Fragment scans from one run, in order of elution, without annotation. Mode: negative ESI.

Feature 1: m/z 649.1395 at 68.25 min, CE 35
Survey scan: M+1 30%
{"peaks": [[606.3574,100],[604.4057,34],[587.0208,22],[631.5184,21],[632.4864,19],[617.3282,12],[603.3724,10],[319.1880,10],[465.4042,9],[605.3647,5],[455.8987,5],[527.5218,4],[474.5678,4],[325.2846,4],[489.2661,4],[529.4719,3],[495.5643,3],[483.4949,3],[561.6016,3],[459.5182,3],[616.1822,3],[402.3275,3]]}

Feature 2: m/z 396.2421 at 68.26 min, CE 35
{"peaks": [[336.2950,100],[181.9453,15],[378.4509,1],[352.1710,1],[369.3329,1]]}

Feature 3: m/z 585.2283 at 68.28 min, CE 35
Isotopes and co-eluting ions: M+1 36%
{"peaks": [[541.2211,100],[287.0882,17],[241.1863,5],[497.3013,2]]}

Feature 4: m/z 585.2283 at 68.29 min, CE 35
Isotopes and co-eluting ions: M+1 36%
{"peaks": [[542.2857,100],[541.3662,28],[498.2567,8],[288.1786,8],[287.2383,6],[556.1572,5],[540.4088,4],[269.0332,4],[460.2239,3],[577.1470,2],[567.7202,2],[242.1527,2],[241.0589,2],[323.2397,2],[283.2419,2],[413.1893,2],[514.3391,1],[568.3345,1],[543.0229,1],[569.3782,1],[554.2591,1],[365.1315,1]]}

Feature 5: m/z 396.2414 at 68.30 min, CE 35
{"peaks": [[336.2885,100],[182.0697,15],[378.2915,3]]}

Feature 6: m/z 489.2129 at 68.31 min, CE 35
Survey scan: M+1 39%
{"peaks": [[443.1942,100],[454.3532,41],[471.5291,34],[453.0846,29],[470.8629,21],[451.3835,18],[255.1956,12],[445.1415,11],[452.3052,10],[468.9586,10],[383.2878,9],[253.1086,9],[417.3971,8],[342.1609,7],[470.0781,6],[281.1216,6],[414.9314,6],[402.8214,6],[429.0729,4],[140.9182,4],[401.3605,3],[461.1169,3]]}

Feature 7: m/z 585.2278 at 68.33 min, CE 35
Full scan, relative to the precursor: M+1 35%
{"peaks": [[542.3240,100],[541.4035,38],[287.2669,9],[498.5103,7],[269.1734,6],[545.2961,5],[241.0772,4],[540.1259,3],[288.2040,3],[242.0686,3],[438.6871,2],[470.3506,2],[568.1518,2],[517.4047,1],[518.5637,1]]}

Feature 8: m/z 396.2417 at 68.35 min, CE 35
{"peaks": [[336.3050,100],[182.0258,13],[378.2571,2]]}

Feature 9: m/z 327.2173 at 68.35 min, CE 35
{"peaks": [[309.3582,100],[291.2105,35],[201.1838,12],[171.1807,9],[283.2041,6],[157.0905,6],[185.1498,5],[197.1948,5],[265.3185,5],[199.0643,2],[209.1264,2],[281.2166,2],[273.2440,2],[239.2322,2],[155.0407,2],[267.2712,2],[263.1969,2],[214.8841,1],[299.0986,1],[311.2918,1]]}

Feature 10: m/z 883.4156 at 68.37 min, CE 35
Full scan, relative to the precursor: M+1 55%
{"peaks": [[865.5930,100],[836.8450,47],[838.0375,47],[677.5986,42],[617.4786,25],[826.7999,23],[509.2559,22],[878.3249,15],[745.0470,14],[861.4752,14],[475.3054,11],[539.3442,11],[425.2703,10],[629.6127,9],[739.6216,9],[850.8506,9],[785.6091,8],[673.7912,8],[693.5504,8],[769.3177,8],[731.6544,7],[822.0089,6]]}

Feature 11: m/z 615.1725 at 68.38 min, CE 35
{"peaks": [[469.2664,100],[571.3596,83],[427.2515,80],[471.2224,73],[451.1325,34],[552.8110,33],[425.2746,31],[597.4433,30],[513.1490,30],[349.2246,21],[485.5074,20],[553.6002,19],[509.2164,18],[543.3364,10],[307.1658,9],[461.0987,9],[305.0530,8],[573.8557,7],[297.3256,6],[583.3425,5],[416.1223,5],[283.1467,5]]}

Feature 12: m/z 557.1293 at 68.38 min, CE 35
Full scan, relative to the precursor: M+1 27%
{"peaks": [[514.1546,100],[513.1019,10],[539.7274,6],[538.1896,6],[515.1494,5],[472.1497,5],[497.6527,4],[376.0626,3],[522.1324,2],[462.2089,2],[257.0570,1],[512.2379,1],[503.8976,1],[530.0755,1],[261.1403,1]]}

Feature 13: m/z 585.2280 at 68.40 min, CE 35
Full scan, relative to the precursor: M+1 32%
{"peaks": [[542.3188,100],[541.3345,26],[287.1967,16],[567.8358,8],[269.1010,6],[288.1784,5],[241.1270,5],[242.2298,4],[268.3320,4],[545.2354,4],[498.2322,4],[568.4536,4],[514.4566,2],[453.3790,2],[247.1071,2],[500.7045,1],[550.0815,1],[463.3832,1],[564.7536,1],[481.2214,1]]}

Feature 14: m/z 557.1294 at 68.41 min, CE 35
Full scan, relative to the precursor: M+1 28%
{"peaks": [[513.2845,100],[512.6821,11],[539.2582,4],[349.2034,3],[425.1442,2],[538.4482,2],[529.3260,2],[494.2847,2],[162.9889,2],[375.3649,1],[419.3356,1],[391.4162,1]]}

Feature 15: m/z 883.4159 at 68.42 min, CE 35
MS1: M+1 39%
{"peaks": [[673.4294,100],[864.7783,99],[868.8621,97],[736.2548,77],[737.7833,74],[839.3865,56],[859.6436,55],[752.4603,54],[489.0493,53],[841.1555,53],[842.6140,42],[641.6974,42],[846.1103,38],[837.7784,31],[802.5310,29],[509.0513,28],[679.2558,27],[852.6348,26],[731.3528,25],[681.3923,24],[745.4648,24],[857.9814,22]]}

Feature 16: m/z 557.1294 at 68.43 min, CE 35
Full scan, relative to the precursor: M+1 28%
{"peaks": [[514.2169,100],[513.0621,8],[512.1970,7],[521.3187,5],[474.0244,3],[457.3351,3],[522.0900,2],[529.4772,2],[203.1068,2],[504.4434,2],[264.2184,2],[163.0231,2],[426.1518,2],[412.2551,1],[469.4293,1],[495.6683,1],[539.0862,1],[421.4899,1],[487.3348,1],[233.1996,1],[516.6234,1],[472.2520,1]]}

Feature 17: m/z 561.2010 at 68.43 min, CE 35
{"peaks": [[525.2349,100],[515.3058,89],[543.1671,78],[345.2184,61],[558.4689,40],[343.1525,25],[477.1187,24],[544.0554,23],[423.1674,23],[527.1241,20],[461.1259,20],[465.4169,20],[319.0816,19],[441.2156,16],[205.1403,16],[413.1204,12],[473.0928,10],[463.3286,10],[379.1399,9],[501.3817,8],[498.5809,7],[382.3138,7]]}

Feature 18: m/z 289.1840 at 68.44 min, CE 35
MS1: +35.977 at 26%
{"peaks": [[271.2034,100],[245.2194,3],[273.1278,2],[243.2255,1]]}

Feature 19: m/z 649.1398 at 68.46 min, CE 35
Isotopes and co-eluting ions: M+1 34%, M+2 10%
{"peaks": [[605.3050,100],[465.2863,5],[604.0964,5],[630.9855,4],[616.6243,4],[602.9258,4],[473.4973,4],[415.2284,3],[555.4772,3],[425.3370,3],[483.2052,2],[601.1481,2],[613.5905,2],[356.4073,2],[341.2408,1],[437.7012,1],[621.3928,1],[515.8176,1],[591.0374,1],[308.1015,1],[367.4182,1],[513.2368,1]]}

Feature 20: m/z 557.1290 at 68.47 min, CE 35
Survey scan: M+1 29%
{"peaks": [[513.1166,100],[471.0935,5],[349.1589,3],[539.0266,2],[257.1878,1],[479.2205,1],[483.3467,1],[507.3235,1]]}

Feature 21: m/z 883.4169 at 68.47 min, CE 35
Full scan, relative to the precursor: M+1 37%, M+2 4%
{"peaks": [[761.2064,100],[836.1176,43],[672.8557,36],[617.7831,35],[809.3365,34],[411.3011,31],[799.1566,27],[293.2686,24],[731.5720,23],[673.5820,19],[509.3600,17],[839.6255,17],[866.9296,17],[790.5579,16],[725.0352,16],[327.2919,16],[553.6446,14],[525.3008,13],[768.9977,13],[865.3532,13],[837.6287,13],[552.3716,12]]}

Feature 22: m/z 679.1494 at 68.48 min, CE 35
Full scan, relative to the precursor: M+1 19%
{"peaks": [[635.3066,100],[602.3244,8],[661.3707,6],[660.3144,5],[607.3497,3],[547.2642,3],[603.2891,3],[632.9846,3],[643.5120,3],[505.1658,2],[616.2132,2],[465.6864,2],[611.5354,2],[599.7731,2],[393.1187,2],[334.1337,2],[417.3013,2],[539.5632,2],[545.0918,2],[469.1031,1],[363.2809,1],[401.2484,1]]}

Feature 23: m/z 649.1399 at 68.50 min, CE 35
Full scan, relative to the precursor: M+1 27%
{"peaks": [[605.2940,100],[631.2528,8],[616.4979,7],[613.3506,5],[630.5447,4],[617.1589,3],[553.4928,3],[465.3492,3],[603.1594,2],[573.3809,2],[397.3179,2],[587.2857,2],[589.2462,2],[625.6051,2],[561.4883,2],[590.9781,2],[546.3511,2],[586.5294,2],[564.6168,1],[440.2125,1],[485.3114,1],[532.9691,1]]}

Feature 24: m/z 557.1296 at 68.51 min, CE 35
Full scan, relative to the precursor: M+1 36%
{"peaks": [[513.1844,100],[539.1986,5],[349.1350,3],[471.1512,2],[257.1380,2],[511.4194,1],[469.3470,1],[540.2992,1],[533.6302,1]]}

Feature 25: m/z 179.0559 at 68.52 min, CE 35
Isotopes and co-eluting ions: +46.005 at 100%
{"peaks": [[161.0687,100],[164.0653,38],[143.0092,25],[150.9546,16],[118.9592,13],[88.9065,10],[113.0305,9],[141.0100,8],[114.9774,7],[117.0914,6],[70.8936,5],[101.0323,5],[130.8484,5],[86.9796,4],[135.8631,3],[93.0878,1],[122.8421,1],[95.1303,1],[159.0032,1],[124.8801,1]]}

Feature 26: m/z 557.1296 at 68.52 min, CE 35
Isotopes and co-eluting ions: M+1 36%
{"peaks": [[514.2077,100],[512.3067,8],[502.0966,5],[541.7139,5],[472.3128,4],[471.4302,3],[493.4733,3],[350.3806,3],[478.4512,3],[530.1786,3],[373.2956,3],[540.0637,3],[469.2780,2],[300.1384,2],[515.0319,2],[349.2914,2],[427.3472,2],[391.3145,2],[495.2912,2],[257.2596,1],[462.1090,1],[511.2457,1]]}

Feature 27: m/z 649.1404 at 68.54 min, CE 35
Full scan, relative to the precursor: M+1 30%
{"peaks": [[605.3148,100],[397.2128,13],[631.0609,6],[616.3318,4],[465.4494,4],[595.3030,3],[602.2697,2],[558.8410,2],[415.2468,2],[305.1721,2],[617.4377,2],[547.2854,2],[569.3591,2],[602.9849,2],[325.2724,2],[212.9875,2],[564.2255,2],[467.6526,2],[564.8776,2],[629.1649,1],[589.3270,1],[572.1320,1]]}

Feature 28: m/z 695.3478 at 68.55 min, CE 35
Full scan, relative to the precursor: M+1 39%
{"peaks": [[649.2720,100],[631.1638,25],[677.1143,14],[633.3759,8],[651.3752,8],[397.3347,7],[619.4222,6],[635.4283,5],[409.1938,5],[625.6294,4],[557.3452,4],[622.2594,3],[541.2236,3],[653.4120,3],[502.8750,3],[599.2728,2],[269.0674,2],[533.2847,2],[609.0952,2],[337.1259,2],[590.9929,2],[495.3856,2]]}

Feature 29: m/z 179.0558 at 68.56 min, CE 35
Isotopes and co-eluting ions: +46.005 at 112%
{"peaks": [[160.9512,100],[163.9795,38],[88.9195,23],[143.0404,20],[159.0446,12],[87.0392,10],[141.0177,9],[117.0524,7],[101.1395,6],[128.9973,5],[134.9034,5],[118.8989,5],[130.8253,4],[123.0815,3],[137.0035,1]]}

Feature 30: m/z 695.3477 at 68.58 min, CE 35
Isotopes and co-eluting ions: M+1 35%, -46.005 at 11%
{"peaks": [[649.1755,100],[397.2617,9],[651.2617,9],[631.1705,7],[677.6298,7],[411.6719,3],[364.2741,3],[664.9551,3],[610.7101,3],[415.4634,3],[637.8637,2],[457.3947,2],[552.2424,2],[551.0869,2],[493.1430,2],[659.2919,2],[463.4339,1],[309.0541,1],[619.3106,1],[623.1841,1],[235.2252,1],[645.0499,1]]}

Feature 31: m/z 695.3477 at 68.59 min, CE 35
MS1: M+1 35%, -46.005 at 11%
{"peaks": [[650.2616,100],[649.2656,18],[668.9322,10],[397.3306,10],[677.6365,7],[651.4609,7],[450.3066,6],[389.2128,6],[659.7630,5],[652.2805,5],[664.2225,5],[609.4360,5],[646.3369,4],[604.5306,3],[679.3571,3],[634.0931,3],[610.6740,2],[611.7570,2],[617.2610,2],[661.0290,2],[351.0446,1],[623.7603,1]]}

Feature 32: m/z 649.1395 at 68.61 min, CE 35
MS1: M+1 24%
{"peaks": [[397.2548,100],[606.3367,36],[415.3368,33],[631.6917,19],[465.3088,15],[604.4473,15],[605.5294,9],[587.2691,9],[416.3542,8],[235.2253,7],[471.2681,6],[614.1048,6],[479.4234,6],[398.2236,6],[632.3843,6],[449.0300,5],[505.2617,5],[473.5704,4],[377.2701,4],[245.2421,3],[612.3436,3],[276.1927,3]]}

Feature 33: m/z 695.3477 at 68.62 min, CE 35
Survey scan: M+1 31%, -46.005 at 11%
{"peaks": [[649.2221,100],[397.1544,8],[415.2960,3],[594.2947,3],[651.1385,2],[268.9807,2],[631.0504,2],[653.7999,2],[663.5473,1],[686.3165,1],[676.9876,1],[665.3536,1]]}

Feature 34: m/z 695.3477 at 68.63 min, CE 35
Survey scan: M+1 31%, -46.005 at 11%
{"peaks": [[650.2509,100],[397.2440,10],[562.3159,9],[634.2913,8],[652.3808,6],[398.3555,4],[592.4940,4],[609.5477,3],[610.5230,3],[679.8820,3],[440.4869,3],[443.5179,3],[681.0854,2],[416.1989,2],[614.5145,2],[678.2902,2],[488.5053,1],[636.6450,1],[603.5784,1],[654.1730,1],[635.8998,1]]}

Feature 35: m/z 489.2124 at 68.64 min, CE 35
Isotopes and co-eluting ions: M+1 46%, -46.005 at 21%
{"peaks": [[454.0429,100],[443.2010,89],[471.2761,38],[343.3274,35],[372.2230,27],[444.4268,27],[229.2825,24],[454.8454,22],[445.3564,19],[206.8853,19],[429.4678,19],[470.4919,18],[446.3568,14],[405.0266,13],[363.1468,13],[389.0568,12],[415.3651,12],[457.2475,12],[399.3860,12],[383.3602,10],[472.1710,10],[451.3181,9]]}

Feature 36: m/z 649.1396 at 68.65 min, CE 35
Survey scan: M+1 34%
{"peaks": [[397.1862,100],[415.2773,48],[606.4661,22],[632.4238,6],[604.5071,5],[305.1709,5],[631.3783,5],[398.2574,4],[595.6763,4],[605.7203,3],[416.2090,3],[287.1573,3],[465.5505,3],[488.3823,3],[339.1664,2],[603.2853,2],[612.6200,2],[319.0234,2],[329.2819,2],[614.2729,2],[466.3745,2],[463.4958,2]]}

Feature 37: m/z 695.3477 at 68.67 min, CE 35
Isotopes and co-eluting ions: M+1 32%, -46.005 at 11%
{"peaks": [[650.2331,100],[649.4006,37],[678.5375,6],[687.3365,6],[592.4692,5],[666.5604,4],[397.2117,4],[511.2092,4],[385.3781,3],[656.9001,2],[482.2120,2],[465.2963,2],[365.0184,2],[609.7235,2],[682.3449,2],[652.0933,2],[691.2376,2],[235.0004,2],[561.7831,2],[650.8611,1],[661.5181,1],[463.4941,1]]}

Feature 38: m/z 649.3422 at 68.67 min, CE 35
{"peaks": [[605.2894,100],[397.2979,73],[415.2466,38],[253.1217,4],[234.9484,4],[631.3644,3],[251.1368,3],[305.1381,3],[323.1650,2],[617.4432,2],[287.0657,2],[602.9322,1],[591.3187,1],[483.1216,1],[465.3770,1],[573.4551,1],[635.1484,1],[587.7479,1]]}

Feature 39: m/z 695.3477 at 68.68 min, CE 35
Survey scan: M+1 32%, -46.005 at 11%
{"peaks": [[651.3651,100],[650.4160,42],[649.7546,21],[608.5521,20],[679.3506,17],[653.6044,10],[397.3651,9],[611.4152,7],[637.7017,7],[669.4768,6],[631.4276,5],[613.3038,5],[291.2036,5],[442.4689,5],[466.2877,5],[545.2817,5],[601.6558,4],[523.3479,4],[632.2621,3],[664.9656,3],[655.6909,3],[682.4625,3]]}

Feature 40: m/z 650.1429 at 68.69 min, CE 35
{"peaks": [[397.1471,100],[415.2369,40],[606.1702,21],[604.3763,9],[398.2981,8],[287.0743,7],[416.3121,5],[305.2509,5],[253.1147,5],[251.2474,4],[235.2325,3],[631.4207,2],[587.6024,2],[632.4561,2],[467.2339,2],[552.9671,2],[319.3082,2],[525.3018,2],[566.0549,2],[613.3148,2],[475.5544,2],[617.6191,1]]}

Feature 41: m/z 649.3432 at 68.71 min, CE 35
{"peaks": [[397.2443,100],[605.2656,94],[415.2686,40],[235.0552,6],[305.2383,4],[251.1371,4],[287.2008,3],[631.4430,3],[630.7516,2],[253.1803,2],[595.2746,2],[341.0872,2],[472.2645,2],[587.3801,1],[573.3137,1],[465.4700,1]]}

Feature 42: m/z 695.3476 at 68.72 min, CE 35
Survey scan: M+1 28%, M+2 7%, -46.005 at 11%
{"peaks": [[651.2094,100],[679.5423,30],[653.1459,15],[399.1790,9],[443.1585,7],[649.1902,7],[601.2658,7],[665.4385,6],[637.9588,6],[577.6318,6],[327.3762,6],[565.4578,5],[539.1547,5],[678.5713,4],[604.0748,4],[595.0318,3],[661.1782,3],[397.3446,3],[621.1870,3],[342.1675,3],[625.9433,3],[497.5903,3]]}

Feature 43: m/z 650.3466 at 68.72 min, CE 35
{"peaks": [[606.2419,100],[397.2446,65],[398.2757,46],[415.2123,21],[416.1225,18],[604.6106,14],[484.0526,10],[614.4250,9],[235.0562,7],[618.1700,6],[253.0344,5],[251.3182,4],[452.3265,4],[632.2949,2],[221.0998,2],[596.7313,2],[629.9765,2],[544.4991,2],[306.0790,2],[288.2690,2],[514.2639,2],[274.2640,1]]}

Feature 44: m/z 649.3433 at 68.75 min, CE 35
{"peaks": [[397.2742,100],[605.2873,75],[415.3094,34],[235.1876,4],[305.1500,4],[631.0601,3],[253.0562,3],[613.6119,3],[251.2249,2],[573.2645,1],[595.2728,1],[287.1755,1]]}

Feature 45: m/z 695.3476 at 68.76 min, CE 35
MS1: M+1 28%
{"peaks": [[651.3135,100],[399.2382,10],[688.0074,9],[563.2540,7],[497.1129,7],[612.9982,7],[677.6962,6],[678.7385,6],[649.7260,6],[664.9637,5],[311.0318,5],[515.3287,4],[431.1451,4],[546.5202,4],[611.2604,3],[398.0892,3],[539.1567,3],[662.2296,3],[659.9623,2],[401.2972,2],[679.4753,2],[487.5448,2]]}

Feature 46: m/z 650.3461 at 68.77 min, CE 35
{"peaks": [[606.3008,100],[398.2427,83],[397.1460,47],[416.2300,32],[415.3101,24],[604.0731,19],[596.3549,11],[632.2945,11],[605.0971,9],[614.0341,8],[305.0815,7],[622.1168,4],[451.4971,4],[375.3226,4],[546.4545,3],[620.4637,2],[568.6707,2],[591.4352,2],[442.2830,2],[323.3033,2],[379.4371,2],[562.4634,2]]}

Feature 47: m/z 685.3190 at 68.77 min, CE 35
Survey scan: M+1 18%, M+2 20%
{"peaks": [[397.2451,100],[649.1583,65],[415.2610,29],[667.2344,28],[279.1801,19],[255.1506,14],[657.0817,12],[399.3633,10],[654.8665,10],[638.8335,8],[305.2558,8],[610.4155,8],[617.0888,5],[315.1481,5],[589.2773,5],[595.2686,4],[423.2852,4],[627.3258,4],[621.8029,4],[683.3374,4],[646.7661,3],[541.5654,3]]}

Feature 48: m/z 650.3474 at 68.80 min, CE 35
{"peaks": [[398.1573,100],[606.3604,98],[397.1819,64],[416.3557,29],[415.3076,27],[604.4495,19],[287.1319,15],[605.6782,13],[253.1060,11],[235.0818,10],[576.7521,7],[596.3841,6],[305.1710,5],[633.1679,5],[252.2544,4],[443.4109,4],[506.3978,3],[631.6967,3],[306.0732,3],[563.8752,3],[236.0945,2],[296.9767,2]]}

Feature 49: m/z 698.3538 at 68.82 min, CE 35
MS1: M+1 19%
{"peaks": [[652.0510,100],[680.2369,62],[654.4450,49],[463.3350,35],[662.3487,22],[361.1378,14],[405.3224,13],[399.0811,12],[692.8574,12],[491.9850,11],[636.4731,11],[500.3324,10],[683.8532,10],[667.3724,10],[602.8083,9],[610.3849,7],[363.3318,6],[400.3688,6],[449.3386,5],[343.2878,5],[566.8148,5],[301.9156,5]]}

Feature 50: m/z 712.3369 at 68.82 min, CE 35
{"peaks": [[694.5176,100],[253.9337,73],[227.0351,71],[665.9432,56],[667.9650,53],[693.2812,46],[281.2206,46],[628.3621,46],[243.1460,43],[697.2022,43],[537.5655,35],[621.5462,34],[297.0870,32],[594.8964,26],[581.2663,25],[369.8942,24],[681.1545,23],[668.6337,23],[670.3409,22],[669.4658,20],[653.2698,20],[648.8637,20]]}

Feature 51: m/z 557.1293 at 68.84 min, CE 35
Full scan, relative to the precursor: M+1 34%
{"peaks": [[513.2636,100],[471.1080,4],[257.0778,2],[325.1353,2],[539.5923,2],[511.2780,2],[451.7620,2],[349.1999,1],[487.5140,1],[273.1648,1],[461.3461,1]]}

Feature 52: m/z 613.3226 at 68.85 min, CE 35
{"peaks": [[595.3572,100],[569.6716,11],[593.9930,6],[317.2040,4],[359.2980,4],[567.3777,3],[525.0054,3],[211.1050,3],[577.1952,3],[527.0871,3],[591.5589,3],[487.3218,3],[575.3999,3],[468.5690,3],[373.1458,3],[449.4248,2],[551.7427,2],[419.0770,2],[525.9907,2],[565.0063,2],[541.3915,2],[540.3708,2]]}

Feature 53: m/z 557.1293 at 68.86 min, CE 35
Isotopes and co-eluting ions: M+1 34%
{"peaks": [[514.3152,100],[513.5016,37],[511.9543,8],[472.2458,4],[312.0429,4],[540.5306,4],[470.5295,4],[475.4017,3],[525.4582,3],[484.9391,3],[530.9412,3],[539.4764,3],[522.5156,3],[504.2509,2],[496.3901,2],[543.4140,2],[401.2094,2],[341.3889,2],[289.8944,1],[497.3190,1],[419.0572,1],[486.0024,1]]}

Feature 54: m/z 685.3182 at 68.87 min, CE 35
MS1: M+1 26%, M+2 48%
{"peaks": [[397.2080,100],[649.2514,45],[559.1933,26],[279.2350,24],[641.2150,19],[322.8785,18],[415.1332,16],[639.1525,14],[495.6740,12],[541.4141,12],[311.0903,11],[589.3037,11],[631.3410,10],[617.1168,8],[675.5791,7],[432.2982,6],[667.5196,6],[571.1403,6],[632.1982,6],[618.3619,5],[511.1500,5],[387.0312,5]]}

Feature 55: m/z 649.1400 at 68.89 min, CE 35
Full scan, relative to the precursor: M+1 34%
{"peaks": [[605.2164,100],[397.2559,61],[415.2322,20],[595.3046,7],[603.0547,4],[305.2042,4],[524.3782,4],[287.2162,4],[253.1501,4],[630.6714,3],[613.4037,3],[235.1979,3],[617.1066,3],[616.1943,2],[509.2946,2],[485.4183,2],[379.0815,2],[473.5800,2],[631.4903,2],[553.3568,2],[572.3768,1],[548.7249,1]]}

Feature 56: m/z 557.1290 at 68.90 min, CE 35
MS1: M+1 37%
{"peaks": [[513.2490,100],[471.2950,4],[469.3713,2],[511.2667,2],[257.2398,2],[337.1609,1],[510.3882,1],[455.4789,1]]}

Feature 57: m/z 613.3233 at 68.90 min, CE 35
{"peaks": [[595.3839,100],[569.1691,11],[317.2524,8],[377.2603,7],[596.1256,5],[567.3522,4],[459.2962,3],[211.0740,3],[485.3933,3],[479.0158,2],[418.9938,2],[287.2378,2],[577.2169,2],[311.2607,1],[551.6916,1],[498.4767,1],[253.1955,1]]}

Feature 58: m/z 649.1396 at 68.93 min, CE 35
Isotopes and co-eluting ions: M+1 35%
{"peaks": [[605.2955,100],[397.2078,51],[415.2071,27],[631.2916,11],[595.2256,6],[235.2006,6],[305.2363,5],[616.5087,4],[602.1528,2],[563.0807,2],[595.8638,2],[465.3957,2],[573.3780,2],[489.1375,2],[531.6311,2],[566.9980,1],[405.3356,1],[572.4044,1],[626.2326,1],[554.0786,1],[323.9769,1],[253.1948,1]]}

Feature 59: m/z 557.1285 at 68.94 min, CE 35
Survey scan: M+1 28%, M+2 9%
{"peaks": [[513.1508,100],[539.4985,4],[538.8511,3],[469.3907,2],[214.1906,2],[349.1951,2],[471.3031,2],[257.2777,2],[520.4469,1]]}

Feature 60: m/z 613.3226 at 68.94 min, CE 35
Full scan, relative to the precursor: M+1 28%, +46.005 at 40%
{"peaks": [[595.4361,100],[569.4009,23],[594.6866,19],[447.2683,8],[550.2977,6],[377.3710,4],[401.2252,4],[211.1790,4],[252.8592,3],[296.9887,3],[501.1382,3],[597.1070,3],[517.2285,3],[574.6248,2],[567.3149,2],[313.2596,2],[403.3140,2],[532.6535,1],[457.4568,1],[235.1067,1]]}

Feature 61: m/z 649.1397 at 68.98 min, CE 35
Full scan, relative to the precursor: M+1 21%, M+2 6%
{"peaks": [[605.2881,100],[397.3092,23],[415.3164,22],[595.3870,12],[613.4277,8],[616.4840,6],[211.2355,5],[235.2053,4],[483.7811,4],[359.0343,4],[612.5263,3],[311.1431,3],[454.8181,2],[251.1948,2],[630.7368,2],[617.2774,2],[589.4831,2],[587.3721,2],[447.7638,2],[603.3557,2],[571.1506,2],[630.0092,1]]}

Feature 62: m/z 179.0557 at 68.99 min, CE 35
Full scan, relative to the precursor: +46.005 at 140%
{"peaks": [[160.8979,100],[164.1822,55],[135.0817,23],[88.9226,19],[142.8696,16],[118.9427,15],[100.8837,15],[151.0452,13],[158.7977,12],[98.9604,11],[86.9703,10],[140.9719,6],[106.9100,6],[130.9379,4],[112.9451,4],[137.0071,2],[163.1488,2],[84.8773,2],[109.0101,1]]}

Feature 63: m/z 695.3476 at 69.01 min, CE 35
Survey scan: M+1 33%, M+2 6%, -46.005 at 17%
{"peaks": [[649.1769,100],[631.0632,28],[651.2354,15],[397.2874,14],[599.3831,10],[619.5159,7],[677.2772,6],[611.1657,5],[547.5775,4],[488.1985,4],[455.2673,4],[665.5030,4],[659.5091,3],[591.0577,3],[652.4886,3],[657.6569,3],[629.2924,3],[663.2536,2],[637.1485,2],[473.6956,2],[610.3157,2],[633.3088,2]]}

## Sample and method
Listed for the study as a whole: Petroselinum crispum, blank sample
Mass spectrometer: LTQ-FT (Thermo Fisher Scientific)
Sample: tissue: shoot; organism: Petroselinum crispum; treatment: cultivation shelf grown, 15N labeled; cultivar: Paramount
Data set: LC-MS analysis of parsley
Repository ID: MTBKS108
